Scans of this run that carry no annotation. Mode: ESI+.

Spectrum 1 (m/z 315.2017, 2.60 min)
101.005 [46]  101.947 [48]  126.961 [53]
134.956 [55]  143.103 [54]  158.965 [52]
178.955 [82]  182.128 [51]  185.007 [48]
189.061 [49]  211.029 [59]  214.967 [47]
226.215 [53]  230.850 [48]  236.920 [63]
239.004 [52]  239.047 [80]  239.120 [62]
240.982 [56]  243.944 [47]  256.975 [57]
257.154 [47]  281.244 [56]  282.136 [49]
299.144 [55]  300.229 [59]  312.725 [46]
313.207 [100]

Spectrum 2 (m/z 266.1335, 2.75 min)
109.063 [31]  123.946 [37]  156.136 [23]
168.075 [30]  170.093 [29]  172.079 [25]
181.086 [60]  182.099 [28]  186.140 [24]
190.064 [23]  190.099 [25]  194.100 [24]
195.102 [59]  196.112 [28]  204.079 [26]
207.106 [36]  209.152 [33]  210.095 [38]
216.068 [24]  220.111 [28]  224.110 [28]
232.109 [25]  237.146 [25]  238.149 [40]
246.137 [25]  248.146 [100]  264.101 [24]
264.128 [50]

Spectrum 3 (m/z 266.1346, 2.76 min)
107.078 [32]  115.040 [38]  120.044 [41]
134.098 [31]  140.030 [31]  141.089 [31]
144.083 [47]  159.121 [37]  161.062 [32]
163.075 [32]  163.111 [34]  167.017 [32]
168.060 [33]  169.044 [34]  171.111 [32]
180.082 [34]  181.088 [36]  189.118 [32]
194.096 [50]  195.105 [34]  196.113 [57]
201.168 [33]  205.223 [34]  218.961 [36]
236.152 [31]  248.142 [100]  250.104 [43]
264.128 [32]

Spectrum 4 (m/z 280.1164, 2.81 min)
110.059 [12]  113.062 [13]  128.108 [14]
138.127 [12]  146.011 [14]  146.072 [24]
150.068 [13]  162.071 [14]  162.101 [13]
163.119 [14]  164.114 [13]  165.074 [100]
169.116 [14]  181.104 [13]  183.142 [16]
190.132 [12]  193.067 [14]  193.126 [15]
203.105 [13]  203.142 [12]  217.128 [12]
218.124 [14]  241.202 [13]  244.046 [15]
252.125 [12]  257.048 [14]  261.112 [13]
261.145 [12]

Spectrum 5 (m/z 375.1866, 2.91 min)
128.060 [28]  128.952 [26]  131.090 [27]
136.101 [25]  147.081 [25]  149.098 [28]
152.054 [35]  173.137 [28]  178.068 [27]
187.059 [25]  203.074 [25]  208.081 [26]
209.086 [29]  209.144 [25]  216.086 [30]
220.082 [29]  234.111 [25]  260.187 [27]
270.057 [27]  277.142 [24]  281.138 [34]
283.163 [27]  318.653 [27]  324.183 [25]
344.187 [28]  345.173 [28]  373.200 [100]
373.242 [41]

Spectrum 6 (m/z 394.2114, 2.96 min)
94.081 [6]  99.023 [5]  128.061 [5]
129.992 [5]  137.068 [6]  145.061 [7]
149.021 [7]  167.040 [6]  185.080 [5]
185.134 [5]  192.074 [7]  197.119 [5]
231.101 [7]  278.143 [6]  317.211 [6]
331.092 [6]  358.220 [7]  360.189 [7]
361.193 [12]  374.214 [13]  375.211 [7]
376.229 [57]  377.232 [17]  378.228 [13]
379.195 [6]  391.211 [12]  392.224 [100]
392.295 [8]

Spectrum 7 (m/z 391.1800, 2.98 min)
90.979 [32]  109.065 [49]  117.072 [30]
127.040 [31]  137.040 [32]  137.096 [64]
149.022 [100]  166.066 [33]  173.061 [31]
231.046 [30]  247.124 [30]  275.138 [30]
279.142 [40]  285.125 [32]  305.137 [54]
310.984 [33]  314.145 [30]  315.163 [30]
325.175 [36]  329.119 [36]  343.191 [31]
357.176 [40]  359.184 [99]  362.200 [42]
374.214 [41]  377.268 [32]  389.194 [94]
389.239 [33]

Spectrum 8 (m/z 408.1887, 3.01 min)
105.068 [53]  140.050 [73]  160.114 [53]
161.055 [51]  165.040 [48]  166.031 [51]
168.091 [54]  207.000 [51]  221.157 [55]
231.131 [50]  245.120 [50]  259.075 [48]
277.136 [79]  278.121 [100]  279.124 [49]
280.133 [49]  286.080 [50]  290.157 [51]
317.121 [65]  341.178 [55]  360.200 [50]
373.198 [68]  375.172 [74]  376.235 [61]
392.224 [66]  393.224 [84]  405.275 [50]
406.209 [64]

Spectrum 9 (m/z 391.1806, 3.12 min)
149.024 [47]  150.031 [13]  161.134 [17]
165.091 [26]  175.075 [13]  197.112 [17]
215.100 [18]  232.114 [17]  261.107 [21]
275.120 [14]  299.157 [20]  303.127 [14]
305.171 [13]  327.158 [22]  331.188 [14]
341.172 [30]  343.190 [15]  347.197 [13]
357.168 [13]  357.200 [54]  359.184 [100]
360.190 [20]  361.188 [13]  374.217 [28]
375.222 [13]  388.189 [13]  389.102 [15]
389.197 [53]

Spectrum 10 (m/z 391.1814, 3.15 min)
95.053 [18]  125.098 [13]  149.022 [16]
213.086 [15]  231.104 [17]  247.131 [16]
259.128 [16]  268.135 [14]  269.153 [20]
271.127 [15]  275.126 [14]  285.148 [18]
287.162 [29]  288.160 [15]  299.166 [14]
301.132 [20]  315.159 [21]  324.153 [13]
327.152 [20]  331.182 [16]  357.170 [18]
357.203 [53]  359.182 [100]  360.189 [19]
361.183 [13]  373.197 [14]  374.210 [19]
389.187 [29]

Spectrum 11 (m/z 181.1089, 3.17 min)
95.081 [12]  97.968 [28]  97.990 [13]
101.003 [35]  102.025 [14]  105.069 [22]
107.086 [13]  107.998 [12]  109.098 [27]
117.076 [16]  119.088 [20]  121.067 [14]
121.103 [32]  125.054 [13]  128.979 [13]
130.075 [14]  135.083 [17]  135.118 [65]
138.970 [16]  139.076 [20]  140.051 [17]
141.957 [13]  143.033 [14]  145.105 [16]
147.114 [14]  162.970 [14]  163.111 [100]
166.927 [14]

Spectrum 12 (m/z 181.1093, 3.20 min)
78.882 [11]  92.060 [11]  93.074 [11]
95.086 [14]  96.070 [10]  97.065 [11]
101.003 [17]  105.071 [13]  107.048 [11]
107.086 [35]  109.020 [9]  109.103 [10]
112.958 [14]  119.092 [13]  121.065 [27]
121.102 [21]  127.075 [10]  135.080 [37]
135.117 [100]  136.986 [10]  137.130 [13]
139.074 [20]  145.098 [41]  146.103 [11]
153.130 [11]  159.008 [11]  162.979 [10]
163.112 [63]

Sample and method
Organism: Cyanobacteria
Instrument: maXis
Preparation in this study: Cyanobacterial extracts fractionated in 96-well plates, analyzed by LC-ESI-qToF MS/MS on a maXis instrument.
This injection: method: LC-ESI-qToF MS/MS, maXis
Data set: Cyanobacteria
Repository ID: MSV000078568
